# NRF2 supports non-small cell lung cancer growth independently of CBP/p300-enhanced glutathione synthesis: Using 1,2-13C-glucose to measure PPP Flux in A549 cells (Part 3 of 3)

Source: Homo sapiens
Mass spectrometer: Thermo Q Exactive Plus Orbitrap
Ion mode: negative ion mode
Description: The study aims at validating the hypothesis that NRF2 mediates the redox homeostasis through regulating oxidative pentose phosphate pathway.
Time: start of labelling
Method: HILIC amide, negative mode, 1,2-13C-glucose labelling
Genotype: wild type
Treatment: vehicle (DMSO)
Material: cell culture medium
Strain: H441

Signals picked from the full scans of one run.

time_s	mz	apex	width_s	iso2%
8	91.029	7.4e5	1	-
8	145.051	3.8e5	1	-
8	157.051	2.9e5	1	-
8	143.035	2.9e5	1	-
8	124.050	2.4e5	1	-
8	119.024	1.3e5	1	-
8	154.027	1.1e5	1	-
8	182.046	8.8e4	2	-
8	115.920	1.0e6	1	-
8	85.998	9.0e5	1	-
8	123.901	8.2e5	1	-
8	135.894	6.7e5	1	-
8	125.899	4.5e5	1	-
8	132.899	3.1e5	2	-
8	137.891	2.0e5	2	-
8	294.831	8.8e4	2	-
9	337.906	8.7e5	4	-
9	159.938	8.4e5	2	-
9	98.023	6.4e5	14	-
9	100.932	6.1e5	2	-
9	167.877	4.1e5	6	-
9	156.944	3.7e5	2	-
9	146.907	3.2e5	2	-
9	99.924	2.7e5	2	-
9	132.867	2.3e5	4	-
9	96.008	1.9e5	3	-
9	213.055	1.8e5	1	-
9	112.039	1.6e5	12	-
9	148.905	1.4e5	2	-
9	75.007	1.4e5	3	-
9	112.998	1.4e5	3	-
9	66.008	1.0e5	2	-
9	143.914	9.4e4	3	-
9	138.018	9.3e4	2	-
9	128.009	9.1e4	3	-
9	101.932	8.0e4	2	-
9	381.881	6.8e5	40	-
9	114.933	6.7e5	17	-
9	236.953	6.6e5	43	-
9	272.883	5.6e5	42	-
9	195.905	5.1e5	42	-
9	134.046	4.8e5	42	-
9	339.904	4.0e5	3	-
9	118.926	4.0e5	17	-
9	169.876	3.5e5	2	-
9	249.097	3.1e5	2	-
9	257.939	2.3e5	7	-
9	560.875	1.9e5	4	-
9	176.842	1.9e5	6	-
9	346.871	1.9e5	4	-
9	139.998	1.8e5	3	-
9	144.922	1.8e5	2	-
9	192.883	1.7e5	3	-
9	112.014	1.4e5	3	-
9	72.992	1.2e5	2	-
9	259.936	1.1e5	4	-
9	94.029	9.3e4	7	-
9	139.014	9.3e4	4	-
9	237.952	9.2e4	2	-
9	113.034	9.1e4	26	-
9	135.970	8.4e5	1	-
9	156.990	8.0e5	9	-
9	248.847	4.6e5	3	-
9	62.243	2.7e5	2	-
9	190.883	2.2e5	3	-
9	99.019	1.8e5	13	-
9	95.024	1.6e5	27	-
9	273.883	1.6e5	43	-
9	87.007	1.5e5	17	-
9	370.916	1.5e5	5	-
9	178.842	1.4e5	5	-
9	232.975	1.4e5	2	-
9	74.023	1.1e5	3	-
9	273.891	1.1e5	4	-
9	118.917	1.1e5	12	-
9	169.873	1.0e5	2	-
9	166.014	9.9e4	5	-
9	94.979	5.5e5	51	-
9	109.039	1.8e5	7	-
9	100.039	9.3e4	2	-
9	174.954	9.2e4	5	-
9	87.019	9.0e4	5	-
10	348.869	1.2e5	4	-
10	180.839	1.1e5	4	-
10	113.023	8.0e4	9	-
10	110.023	1.3e5	12	-
10	111.007	1.3e5	7	-
10	114.018	1.2e5	7	-
10	129.018	8.1e4	12	-
10	71.013	1.9e5	20	-
10	171.873	1.1e5	7	-
10	253.217	8.8e4	8	-
10	137.939	7.9e4	6	-
11	127.039	9.2e4	13	-
11	268.094	9.2e4	12	-
11	125.023	8.1e4	6	-
11	73.028	9.2e5	3	-
11	188.971	1.1e5	4	-
11	116.968	9.3e4	4	-
11	383.881	6.5e5	40	-
11	249.100	5.0e5	4	-
11	392.846	2.6e5	10	-
11	169.876	2.3e5	6	-
11	96.008	2.0e5	22	-
11	115.002	1.9e5	29	-
11	60.031	1.2e5	4	-
11	136.025	8.5e4	3	-
12	73.028	1.0e6	7	-
12	101.059	9.6e5	11	-
12	87.044	7.9e5	17	-
12	72.008	3.0e5	14	-
12	99.044	1.1e5	14	-
12	61.985	9.8e4	4	-
12	129.054	2.2e5	6	-
12	99.924	1.9e5	14	-
12	100.003	1.1e5	9	-
13	126.055	9.6e4	6	-
13	61.971	1.3e5	3	-
13	248.846	5.0e5	4	-
14	85.003	4.3e5	16	-
14	153.029	1.1e5	2	-
14	172.957	9.7e5	13	-
14	140.985	4.0e5	16	-
14	86.023	2.7e5	12	-
14	134.893	1.1e6	4	-
14	61.989	9.5e4	5	-
15	68.013	1.5e5	6	-
15	248.952	1.3e5	6	-
15	62.003	1.2e5	5	-
15	116.969	8.3e4	9	-
15	85.028	2.1e5	16	-
15	105.045	1.5e5	10	-
15	248.994	1.4e5	14	-
15	248.948	1.2e5	3	-
16	249.099	4.6e5	5	-
16	101.023	1.6e5	28	-
16	128.034	1.3e5	23	-
16	471.943	1.1e5	11	-
16	134.894	1.0e6	2	-
17	129.055	3.0e5	26	-
17	327.086	1.2e5	10	-
17	328.070	1.2e5	35	-
17	91.029	6.9e5	10	-
18	127.050	9.9e4	6	-
18	248.846	4.9e5	4	-
18	313.931	3.2e5	41	-
18	146.907	1.1e5	3	-
18	350.860	1.1e5	7	-
18	113.060	1.0e5	18	-
18	116.970	1.0e5	8	-
18	112.954	8.3e4	9	-
19	116.933	1.7e5	3	-
19	82.040	1.2e5	12	-
19	211.170	8.4e4	3	-
19	187.046	8.5e4	10	-
19	134.894	8.3e5	2	-
20	141.091	1.2e5	19	-
20	116.968	8.5e4	3	-
20	249.100	5.0e5	4	-
20	169.876	2.5e5	8	-
20	86.023	1.8e5	8	-
20	143.070	2.2e5	25	-
20	154.946	1.8e5	41	-
21	91.029	6.8e5	1	-
21	66.017	2.5e5	7	-
21	425.123	1.5e5	27	-
21	248.846	4.9e5	4	-
22	248.952	1.5e5	32	-
22	61.019	1.3e5	2	-
22	91.029	7.0e5	6	-
23	278.000	2.0e5	41	-
23	248.948	9.3e4	8	-
23	116.971	9.4e4	3	-
24	249.100	5.0e5	5	-
25	172.957	9.3e5	8	-
25	99.924	1.5e5	3	-
25	249.001	8.5e4	4	-
26	250.981	1.0e5	4	-
26	237.951	8.8e4	5	-
26	127.000	7.3e5	2	-
26	169.876	2.0e5	2	-
26	60.019	1.9e5	1	-
26	60.001	1.3e5	4	-
26	266.078	8.9e4	10	-
26	248.846	4.9e5	5	-
27	116.971	1.1e5	7	-
27	60.019	1.6e5	1	-
27	160.934	2.2e5	48	-
27	116.933	1.4e5	6	-
27	314.930	1.2e5	25	-
27	105.044	1.0e5	3	-
27	169.876	1.9e5	2	-
27	348.042	1.1e5	9	-
28	137.009	1.2e5	10	-
28	124.000	1.8e5	18	-
29	130.991	8.2e5	13	-
29	91.029	7.3e5	12	-
29	249.099	5.1e5	7	-
29	126.904	1.6e5	20	-
29	118.029	1.4e5	9	-
29	116.923	8.0e4	2	-
29	159.065	8.3e4	7	-
29	99.924	1.3e5	2	-
29	158.988	9.3e4	10	-
30	169.876	2.1e5	6	-
30	118.926	3.5e5	25	-
31	248.850	2.5e5	2	-
31	99.924	1.4e5	6	-
31	302.055	1.4e5	41	-
31	111.019	1.2e5	2	-
31	248.998	1.1e5	16	-
31	159.914	9.4e4	26	-
31	140.985	4.4e5	100	-
32	173.003	1.7e5	38	-
32	157.005	1.1e5	2	-
32	249.013	8.2e4	7	-
32	187.046	8.1e4	5	-
32	116.933	1.6e5	6	-
32	337.236	8.9e4	2	-
32	299.006	8.4e4	3	-
33	156.990	8.5e5	17	-
33	95.951	1.0e5	21	-
33	146.907	9.6e4	5	-
33	398.123	8.7e4	20	-
33	112.984	6.0e5	34	-
33	248.846	5.1e5	4	-
33	196.994	3.0e5	42	-
33	116.971	1.2e5	5	-
33	128.034	8.4e4	6	-
33	237.951	8.0e4	8	-
34	85.003	1.8e5	16	-
34	134.894	9.2e5	2	-
35	169.876	1.9e5	2	-
35	249.100	5.2e5	5	-
35	116.933	1.7e5	3	-
35	248.948	8.4e4	4	-
35	116.923	8.0e4	16	-
37	99.924	1.4e5	4	-
37	97.039	1.3e5	36	-
37	460.104	9.3e4	3	-
37	232.924	2.6e5	28	-
37	397.108	8.3e4	3	-
38	185.060	8.8e4	2	-
38	248.846	5.0e5	5	-
38	119.946	2.8e5	41	-
39	116.933	1.7e5	1	-
39	130.956	1.1e5	13	-
39	116.923	8.3e4	5	-
39	305.082	3.9e5	3	-
39	210.931	2.9e5	40	-
39	166.022	1.4e5	42	-
39	116.971	9.1e4	5	-
40	132.922	1.8e5	39	-
40	116.933	1.4e5	2	-
40	237.950	9.7e4	7	-
40	249.100	5.1e5	4	-
40	115.002	1.9e5	13	-
40	138.019	9.9e4	1	-
40	121.943	8.7e4	13	-
40	99.924	1.4e5	1	-
41	248.990	3.4e5	41	-
41	235.953	9.4e5	42	-
41	130.991	8.2e5	5	-
41	208.934	7.2e5	41	-
41	169.876	2.1e5	8	-
41	192.911	1.8e5	42	-
41	135.044	1.1e5	2	-
41	292.946	9.7e4	7	-
41	99.924	1.5e5	4	-
41	248.948	1.0e5	6	-
41	288.909	8.7e4	10	-
41	298.060	8.7e4	8	-
41	162.939	8.4e4	18	-
41	63.991	9.9e4	39	-
42	121.028	6.6e5	12	-
42	248.846	5.2e5	4	-
42	213.055	3.9e5	3	-
42	129.054	2.3e5	4	-
42	310.902	1.1e5	10	-
42	127.000	9.9e5	21	-
42	130.991	8.0e5	4	-
42	143.990	1.1e5	19	-
42	117.054	8.5e4	7	-
43	91.029	7.5e5	54	-
43	286.911	1.6e5	34	-
43	249.002	1.1e5	6	-
43	354.086	1.5e5	11	-
43	95.951	1.1e5	8	-
43	606.850	8.2e4	2	-
43	281.983	8.9e4	42	-
43	116.971	1.1e5	4	-
44	249.100	5.1e5	4	-
45	106.040	4.8e5	1	-
45	196.903	1.4e5	6	-
45	148.969	9.2e4	6	-
45	294.982	8.1e4	18	-
45	169.876	1.7e5	3	-
45	173.957	1.2e5	32	-
45	172.957	9.3e5	18	-
45	248.846	4.9e5	6	-
45	256.961	1.3e5	20	-
46	134.894	7.7e5	2	-
46	130.991	7.6e5	5	-
47	127.000	7.6e5	1	-
47	172.957	8.3e5	4	-
47	249.101	4.6e5	3	-
48	134.894	9.7e5	2	-
48	116.933	1.2e5	1	-
49	105.959	4.6e5	2	-
49	273.127	4.5e5	3	-
49	61.020	1.5e5	1	-
49	122.024	2.0e5	3	-
49	473.282	2.2e5	3	-
50	321.210	2.8e5	3	-
50	279.164	2.3e5	3	-
50	314.030	1.8e5	5	-
50	60.031	1.4e5	4	-
50	307.195	2.2e5	3	-
50	353.215	2.0e5	3	-
50	268.068	6.4e5	3	12
50	309.174	3.5e5	3	-
50	407.187	2.2e5	3	-
50	351.221	2.0e5	4	-
50	98.948	1.8e5	3	-
50	337.205	1.7e5	3	-
50	439.113	1.3e5	2	-
50	421.226	1.3e5	3	-
50	170.832	1.2e5	5	-
50	367.231	9.4e4	4	-
50	381.247	9.0e4	2	-
50	593.227	8.0e4	3	-
51	135.894	6.6e5	4	-
51	169.833	3.6e5	7	-
51	132.899	3.0e5	4	-
51	411.094	2.3e5	2	-
51	137.891	2.3e5	3	-
51	183.010	2.2e5	4	-
51	499.149	2.2e5	3	-
51	132.867	2.2e5	4	-
51	216.853	1.6e5	3	-
51	513.165	1.2e5	3	-
51	439.126	9.1e4	2	-
51	396.146	8.5e4	4	-
51	353.200	1.5e5	3	-
51	252.091	1.2e5	2	-
51	397.226	9.0e4	3	-
51	194.855	8.1e4	3	-
51	323.190	8.0e4	3	-
51	167.836	3.7e5	6	-
51	425.110	1.9e5	2	-
51	348.898	1.7e5	3	-
51	579.212	1.1e5	3	-
51	196.852	9.5e4	4	-
51	381.232	9.4e4	4	-
52	153.868	1.1e5	2	-
52	410.162	8.8e4	3	-
52	421.061	4.5e5	3	-
52	323.168	3.8e5	3	-
52	393.172	2.5e5	3	-
52	171.831	2.1e5	7	-
52	604.851	1.1e5	4	-
52	291.007	8.9e4	3	-
52	79.956	8.7e4	4	-
52	138.889	8.0e4	2	-
52	309.153	2.6e5	3	62
52	421.073	2.4e5	3	-
52	337.184	1.8e5	3	-
52	283.137	1.3e5	3	-
52	96.959	1.1e5	3	-
52	606.851	1.1e5	4	-
52	161.913	6.1e5	5	-
52	252.073	4.8e5	3	-
52	248.846	4.8e5	4	-
52	601.533	1.5e5	4	-
52	279.127	1.4e5	3	-
52	273.017	8.9e4	5	-
52	305.023	8.0e4	6	-
53	187.006	5.3e5	2	-
53	305.215	1.9e5	2	-
53	295.137	1.7e5	4	-
53	172.990	1.5e5	3	-
53	379.156	1.3e5	3	-
53	319.231	1.2e5	4	-
53	183.004	9.9e4	4	-
53	158.974	4.5e5	2	-
53	268.094	1.1e5	3	-
53	100.932	5.8e5	4	-
53	471.943	2.7e5	3	-
54	91.021	8.0e5	1	-
54	321.174	2.5e5	3	-
54	377.282	1.4e5	2	-
54	759.499	1.1e5	2	-
54	291.200	1.1e5	3	-
54	564.344	7.8e5	3	-
54	250.144	2.7e5	3	-
54	699.478	1.6e5	3	-
54	281.143	1.2e5	3	-
54	313.931	8.0e4	5	-
54	236.096	4.3e5	3	-
54	505.332	2.3e5	3	-
